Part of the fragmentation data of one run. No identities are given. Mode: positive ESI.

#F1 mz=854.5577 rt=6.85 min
104.108(43) / 105.117(6) / 184.074(25) / 485.269(40) / 486.256(6) / 544.342(100) / 545.342(25)

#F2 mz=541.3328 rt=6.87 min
104.108(90) / 105.112(7) / 146.984(11) / 184.071(10) / 339.290(6) / 341.179(5) / 356.185(5) / 397.291(6) /
485.267(100) / 486.275(12) / 522.378(5)

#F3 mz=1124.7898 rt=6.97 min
184.077(4) / 721.486(8) / 722.480(7) / 780.472(4) / 780.553(100) / 781.555(56) / 782.565(10)

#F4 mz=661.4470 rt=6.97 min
105.072(4) / 109.092(5) / 128.070(5) / 140.072(4) / 154.094(6) / 184.075(100) / 185.073(7) / 253.091(4) /
257.101(4) / 265.262(5) / 304.075(5) / 317.209(37) / 317.289(4) / 349.208(12) / 350.214(5) / 367.225(31) /
368.221(4) / 464.234(4) / 475.346(4)

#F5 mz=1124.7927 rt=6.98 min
146.985(4) / 159.091(5) / 721.463(4) / 722.477(8) / 778.530(7) / 780.369(4) / 780.558(100) / 781.558(44) /
782.556(11) / 783.550(4) / 806.579(5)

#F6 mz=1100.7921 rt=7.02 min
184.072(4) / 721.482(7) / 778.525(9) / 780.435(5) / 780.554(100) / 781.562(45) / 782.574(12)

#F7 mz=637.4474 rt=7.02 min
184.073(59) / 317.209(100) / 318.212(18) / 325.213(5) / 343.225(18) / 344.225(4)

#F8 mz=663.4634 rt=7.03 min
163.077(4) / 184.075(100) / 185.085(5) / 277.225(6) / 317.216(4) / 325.214(22) / 339.288(9) / 341.207(6) /
343.188(7) / 343.227(77) / 344.228(15) / 345.226(4) / 475.347(4) / 622.052(5)

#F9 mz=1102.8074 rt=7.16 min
184.076(6) / 721.478(13) / 778.544(4) / 779.545(5) / 780.437(9) / 780.558(100) / 781.565(58) / 782.565(12)

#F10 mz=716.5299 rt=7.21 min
104.104(8) / 107.092(6) / 127.114(4) / 137.023(5) / 175.075(4) / 184.074(100) / 209.079(6) / 239.235(7) /
247.250(4) / 263.241(6) / 264.094(5) / 337.275(6) / 454.252(5) / 482.323(4) / 575.505(26) / 576.512(15) /
577.524(19) / 578.517(4)

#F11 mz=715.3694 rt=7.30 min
184.074(100) / 341.320(8) / 455.334(12) / 456.333(5) / 575.507(21) / 577.523(9)

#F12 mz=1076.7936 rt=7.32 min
184.079(14) / 597.476(8) / 605.375(4) / 721.507(5) / 778.560(11) / 779.546(5) / 780.476(13) / 780.552(100) /
781.558(37) / 782.571(7)

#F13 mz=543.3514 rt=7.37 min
104.108(100) / 105.110(5) / 341.311(8) / 477.240(4) / 487.282(73) / 488.283(7) / 506.374(6) / 507.376(4) /
543.356(4)

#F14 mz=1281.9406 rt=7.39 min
184.074(42) / 524.285(5) / 524.373(97) / 525.380(21) / 538.387(4) / 546.352(5) / 756.560(6) / 757.557(6) /
758.572(44) / 759.576(32) / 760.567(6) / 861.655(6) / 1279.921(10) / 1281.945(100)

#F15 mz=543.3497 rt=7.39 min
86.098(11) / 104.107(100) / 146.983(10) / 341.308(9) / 487.204(7) / 487.282(90) / 488.276(5) / 503.240(4) /
506.359(6)

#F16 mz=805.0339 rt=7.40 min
104.108(11) / 184.075(100) / 477.364(10) / 478.372(4) / 546.359(9) / 547.361(7) / 801.583(6) / 802.533(4) /
802.592(7)

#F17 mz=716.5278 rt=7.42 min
86.100(4) / 95.087(7) / 184.075(100) / 439.342(10) / 575.503(23) / 576.507(9) / 577.517(9) / 578.509(5) /
578.550(7)

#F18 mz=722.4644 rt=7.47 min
184.074(100) / 361.277(11) / 461.329(12) / 577.517(5) / 578.524(7)

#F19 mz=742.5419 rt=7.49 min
104.108(6) / 125.008(5) / 153.070(5) / 184.073(100) / 185.075(10) / 189.004(5) / 239.236(7) / 263.237(6) /
265.249(11) / 277.198(6) / 321.284(6) / 440.348(5) / 441.107(5) / 511.287(6) / 520.526(7) / 601.461(5) /
601.517(27) / 601.984(6) / 602.529(11) / 603.542(5) / 614.245(5) / 618.254(5)

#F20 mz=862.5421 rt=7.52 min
157.083(5) / 184.075(100) / 185.079(15) / 186.078(5) / 340.292(4) / 341.311(6) / 826.534(6) / 860.537(6) /
862.532(10)

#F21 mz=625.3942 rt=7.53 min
125.002(5) / 184.075(100) / 185.077(6) / 455.998(5) / 540.009(11) / 558.023(4) / 622.033(65) / 623.038(18)

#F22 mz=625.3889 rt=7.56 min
184.073(92) / 185.079(8) / 186.083(4) / 289.941(5) / 331.956(4) / 439.342(16) / 440.339(5) / 476.013(4) /
477.987(7) / 539.967(5) / 540.020(11) / 558.006(4) / 558.033(4) / 622.035(100) / 623.047(20)

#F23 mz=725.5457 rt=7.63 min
94.070(5) / 129.052(5) / 133.103(6) / 146.981(12) / 155.007(11) / 163.079(5) / 174.082(6) / 175.149(8) /
184.075(100) / 189.159(6) / 201.166(5) / 203.178(7) / 205.084(5) / 207.211(5) / 259.241(7) / 266.285(7) /
277.061(6) / 279.270(6) / 287.239(5) / 297.287(7) / 341.302(15) / 343.317(5) / 344.243(5) / 361.272(14) /
362.270(5) / 449.374(5) / 458.211(5) / 542.485(6) / 543.369(5) / 666.518(6)

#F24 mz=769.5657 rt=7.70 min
104.107(10) / 184.073(100) / 185.079(12) / 204.186(6) / 438.275(5) / 467.370(6) / 468.784(6) / 507.404(5) /
625.521(11) / 627.529(12) / 628.534(16) / 629.538(6) / 758.575(11) / 766.361(5) / 767.519(6)

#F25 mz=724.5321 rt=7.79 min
93.069(7) / 112.120(6) / 135.113(6) / 184.074(100) / 185.074(21) / 187.153(7) / 189.166(5) / 204.083(7) /
205.191(7) / 220.088(6) / 266.283(8) / 269.227(10) / 300.022(6) / 361.276(26) / 362.275(10) / 364.266(15) /
388.336(5) / 466.374(5) / 467.332(6) / 518.400(7) / 520.403(5) / 542.479(6) / 666.491(16)

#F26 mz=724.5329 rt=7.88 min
91.056(11) / 95.078(5) / 97.106(5) / 106.028(6) / 131.084(6) / 145.099(7) / 152.123(7) / 155.012(8) /
159.082(5) / 167.107(6) / 184.074(100) / 185.076(13) / 203.185(12) / 279.273(12) / 280.271(8) / 361.274(43) /
362.276(16) / 364.261(14) / 489.369(11) / 542.400(6) / 542.504(5) / 543.516(8) / 666.488(6) / 667.367(12) /
722.416(5)

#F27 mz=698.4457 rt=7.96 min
97.105(4) / 184.004(4) / 184.075(100) / 185.080(13) / 515.374(16) / 639.372(12) / 640.373(7) / 698.447(8)

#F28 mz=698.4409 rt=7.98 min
109.099(5) / 135.121(5) / 146.978(11) / 184.003(6) / 184.074(100) / 187.150(5) / 421.271(5) / 493.391(7) /
501.326(5) / 506.372(5) / 515.371(27) / 517.375(6) / 637.375(5) / 639.377(13) / 643.365(5) / 698.436(6)

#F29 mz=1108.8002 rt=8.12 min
721.471(8) / 778.541(7) / 780.555(100) / 781.559(37) / 782.563(11)

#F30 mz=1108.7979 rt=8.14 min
721.472(9) / 722.483(6) / 780.557(100) / 781.559(50) / 782.565(12)

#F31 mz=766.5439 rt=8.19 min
85.062(5) / 145.083(5) / 151.154(4) / 164.019(5) / 184.074(100) / 237.110(4) / 339.288(6) / 371.145(4) /
601.513(5) / 623.514(6) / 625.526(15) / 626.537(6) / 627.542(13) / 758.902(4)

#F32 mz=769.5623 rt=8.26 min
184.075(100) / 185.079(6) / 625.475(4) / 625.531(11) / 626.522(6) / 627.534(13) / 628.537(8) / 758.558(5)

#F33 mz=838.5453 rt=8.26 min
162.147(5) / 164.009(10) / 184.072(100) / 185.076(12) / 575.474(4) / 638.458(5) / 650.528(8) / 651.531(8) /
652.535(6) / 655.483(4) / 694.497(5) / 721.490(4) / 779.482(4) / 780.549(13)

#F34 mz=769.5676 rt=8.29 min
184.075(100) / 480.308(4) / 613.485(7) / 625.514(4) / 626.516(6) / 627.450(4) / 627.533(17) / 628.536(11) /
629.529(4) / 758.584(14) / 759.575(12)

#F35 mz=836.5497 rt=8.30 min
86.097(5) / 164.008(6) / 184.074(100) / 185.076(7) / 649.526(6) / 651.534(10) / 655.490(14) / 656.498(5) /
721.486(5) / 777.469(5) / 779.501(14) / 780.499(7) / 780.539(7) / 834.518(5)

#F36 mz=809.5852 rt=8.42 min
184.075(100) / 185.077(14) / 623.506(8) / 625.514(7) / 671.507(32) / 672.510(11) / 806.586(12) / 807.578(20) /
809.594(14)

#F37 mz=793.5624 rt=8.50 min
183.116(4) / 184.074(100) / 185.080(4) / 242.025(5) / 462.268(4) / 480.279(6) / 625.525(4) / 651.558(11) /
652.533(6) / 653.484(5) / 653.562(8) / 772.563(6) / 773.564(4) / 774.576(6) / 790.531(5)

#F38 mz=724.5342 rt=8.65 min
93.058(5) / 105.069(10) / 121.093(10) / 129.059(4) / 131.083(5) / 133.098(6) / 146.977(5) / 179.102(5) /
184.074(100) / 185.145(8) / 203.183(13) / 241.191(5) / 266.285(5) / 279.098(4) / 279.272(8) / 361.270(28) /
362.281(17) / 363.265(5) / 364.271(9) / 669.488(6)

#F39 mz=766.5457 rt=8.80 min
81.070(4) / 86.097(7) / 146.980(12) / 164.010(5) / 184.075(100) / 185.074(14) / 189.129(4) / 341.304(5) /
407.248(6) / 585.462(5) / 623.508(9) / 625.518(8) / 627.536(7)

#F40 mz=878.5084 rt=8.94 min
114.056(4) / 120.971(4) / 151.068(4) / 184.005(4) / 184.075(100) / 185.074(11) / 186.076(5) / 208.001(25) /
209.002(4) / 249.112(5) / 268.003(4) / 284.011(6) / 286.002(4) / 303.982(4) / 305.982(17) / 346.126(4) /
576.505(5) / 599.497(8) / 876.581(6)

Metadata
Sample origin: Mus musculus
Mass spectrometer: maXis
Run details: health: healthy; extract: methanol-water (7:3); method: C18 reverse phase, ESI positive, maXis Impact HD; background: antibiotic treated (ampicillin, vancomycin, neomycin, metronidazole); material: blood; treatment: gavage of Glycocholic acid
Title: Antibiotic Mice All Tissue
Tags: Antibiotics, Bile Acids, Mice tissue
